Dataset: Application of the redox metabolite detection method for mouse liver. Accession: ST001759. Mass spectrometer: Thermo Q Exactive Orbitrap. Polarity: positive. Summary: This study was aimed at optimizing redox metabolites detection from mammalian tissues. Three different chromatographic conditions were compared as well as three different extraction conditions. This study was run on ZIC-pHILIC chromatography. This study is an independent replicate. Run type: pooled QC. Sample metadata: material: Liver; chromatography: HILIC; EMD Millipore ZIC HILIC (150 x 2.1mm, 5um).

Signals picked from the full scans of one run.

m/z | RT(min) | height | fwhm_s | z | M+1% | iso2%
440.943 | 16.96 | 3.0e4 | 26 | - | - | -
116.002 | 16.96 | 2.3e4 | 83 | - | - | -
159.065 | 16.96 | 2.3e4 | 84 | - | - | -
180.102 | 16.98 | 2.3e4 | 18 | - | - | -
74.094 | 17.03 | 3.1e4 | 23 | - | - | -
114.055 | 17.03 | 2.5e4 | 72 | - | - | -
413.884 | 17.16 | 2.4e4 | 125 | - | - | -
239.128 | 17.21 | 2.7e4 | 143 | - | - | -
139.050 | 17.26 | 6.4e4 | 41 | - | - | -
278.269 | 17.29 | 2.3e4 | 44 | - | - | -
145.170 | 17.31 | 3.0e4 | 66 | - | - | -
233.967 | 17.34 | 7.8e4 | 172 | - | - | -
98.984 | 17.34 | 3.3e4 | 23 | - | - | -
117.102 | 17.34 | 2.6e4 | 81 | - | - | -
87.044 | 17.36 | 2.4e4 | 38 | - | - | -
156.102 | 17.36 | 2.4e4 | 193 | - | - | -
375.937 | 17.39 | 5.2e4 | 202 | - | - | -
438.841 | 17.41 | 2.9e4 | 157 | - | - | -
127.087 | 17.41 | 2.3e4 | 32 | - | - | -
139.018 | 17.46 | 1.3e5 | 30 | - | - | -
125.038 | 17.46 | 2.4e4 | 27 | - | - | -
215.164 | 17.49 | 2.5e4 | 87 | - | - | -
173.117 | 17.51 | 2.4e4 | 24 | - | - | -
127.112 | 17.54 | 2.9e4 | 106 | - | - | -
342.139 | 17.61 | 6.2e4 | 18 | - | - | -
183.102 | 17.61 | 3.3e4 | 302 | - | - | -
123.080 | 17.61 | 3.1e4 | 315 | - | - | -
201.160 | 17.61 | 2.3e4 | 18 | - | - | -
126.091 | 17.61 | 2.3e4 | 130 | - | - | -
200.165 | 17.64 | 3.5e4 | 237 | - | - | -
351.937 | 17.66 | 7.3e4 | 208 | - | - | -
146.081 | 17.66 | 2.8e4 | 177 | - | - | -
173.165 | 17.66 | 2.6e4 | 158 | - | - | -
280.983 | 17.69 | 4.8e4 | 187 | - | - | -
197.154 | 17.69 | 2.5e4 | 166 | - | - | -
226.097 | 17.71 | 2.3e4 | 181 | - | - | -
181.939 | 17.76 | 4.5e4 | 17 | - | - | -
154.134 | 17.76 | 2.7e4 | 112 | - | - | -
173.117 | 17.76 | 2.5e4 | 23 | - | - | -
708.730 | 17.76 | 2.4e4 | 14 | - | - | -
375.925 | 17.79 | 2.8e4 | 139 | - | - | -
181.122 | 17.79 | 2.6e4 | 77 | - | - | -
335.907 | 17.79 | 2.5e4 | 137 | - | - | -
126.055 | 17.84 | 8.9e4 | 53 | - | - | -
139.018 | 17.89 | 1.1e5 | 9 | - | - | -
98.984 | 17.89 | 3.8e4 | 77 | - | - | -
121.101 | 17.89 | 2.4e4 | 32 | - | - | -
126.055 | 17.91 | 8.3e4 | 14 | - | - | -
197.017 | 17.94 | 1.3e5 | 190 | - | - | -
274.944 | 17.94 | 9.4e4 | 181 | - | - | -
300.923 | 17.94 | 3.1e4 | 121 | - | - | -
332.005 | 17.94 | 2.7e4 | 246 | - | - | -
664.462 | 17.94 | 2.7e4 | 44 | - | - | -
297.960 | 17.96 | 9.8e4 | 244 | - | - | -
445.119 | 17.96 | 2.7e4 | 136 | - | - | -
482.405 | 17.96 | 2.5e4 | 57 | - | - | -
198.001 | 17.99 | 1.5e5 | 217 | - | - | -
352.921 | 17.99 | 3.1e4 | 74 | - | - | -
125.038 | 17.99 | 2.5e4 | 27 | - | - | -
136.076 | 18.02 | 2.3e4 | 11 | - | - | -
346.982 | 18.04 | 3.1e4 | 149 | - | - | -
223.096 | 18.04 | 2.7e4 | 23 | - | - | -
340.915 | 18.04 | 2.4e4 | 26 | - | - | -
127.087 | 18.04 | 2.3e4 | 21 | - | - | -
274.994 | 18.07 | 9.7e4 | 130 | - | - | -
257.967 | 18.07 | 5.6e4 | 167 | - | - | -
661.748 | 18.07 | 3.2e4 | 14 | - | - | -
239.102 | 18.09 | 2.6e4 | 148 | - | - | -
234.149 | 18.09 | 2.5e4 | 50 | - | - | -
139.050 | 18.12 | 6.5e4 | 30 | - | - | -
332.999 | 18.12 | 2.9e4 | 255 | - | - | -
317.149 | 18.12 | 2.6e4 | 199 | - | - | -
274.910 | 18.12 | 2.5e4 | 8 | - | - | -
311.944 | 18.17 | 4.4e4 | 104 | - | - | -
179.990 | 18.17 | 2.9e4 | 175 | - | - | -
201.087 | 18.17 | 2.6e4 | 74 | - | - | -
708.872 | 18.19 | 3.0e4 | 17 | - | - | -
155.990 | 18.19 | 2.5e4 | 131 | - | - | -
138.066 | 18.19 | 2.4e4 | 50 | - | - | -
122.096 | 18.19 | 2.4e4 | 94 | - | - | -
98.096 | 18.19 | 2.3e4 | 47 | - | - | -
139.018 | 18.22 | 1.3e5 | 26 | - | - | -
708.943 | 18.22 | 3.1e4 | 14 | - | - | -
190.050 | 18.22 | 2.6e4 | 149 | - | - | -
612.181 | 18.22 | 2.3e4 | 41 | - | - | -
126.055 | 18.24 | 9.1e4 | 11 | - | - | -
219.983 | 18.24 | 7.9e4 | 151 | - | - | -
102.013 | 18.24 | 4.0e4 | 180 | - | - | -
256.983 | 18.24 | 3.9e4 | 127 | - | - | -
188.129 | 18.24 | 2.5e4 | 187 | - | - | -
117.102 | 18.24 | 2.5e4 | 33 | - | - | -
758.219 | 18.27 | 3.5e4 | 253 | - | - | -
142.086 | 18.27 | 3.1e4 | 373 | - | - | -
418.893 | 18.29 | 2.4e4 | 127 | - | - | -
139.050 | 18.34 | 5.7e4 | 29 | - | - | -
204.123 | 18.34 | 5.6e4 | 29 | - | - | -
104.107 | 18.34 | 5.3e4 | 8 | - | - | -
342.139 | 18.34 | 5.1e4 | 27 | - | - | -
137.046 | 18.34 | 2.9e4 | 48 | - | - | -
195.983 | 18.37 | 3.1e4 | 89 | - | - | -
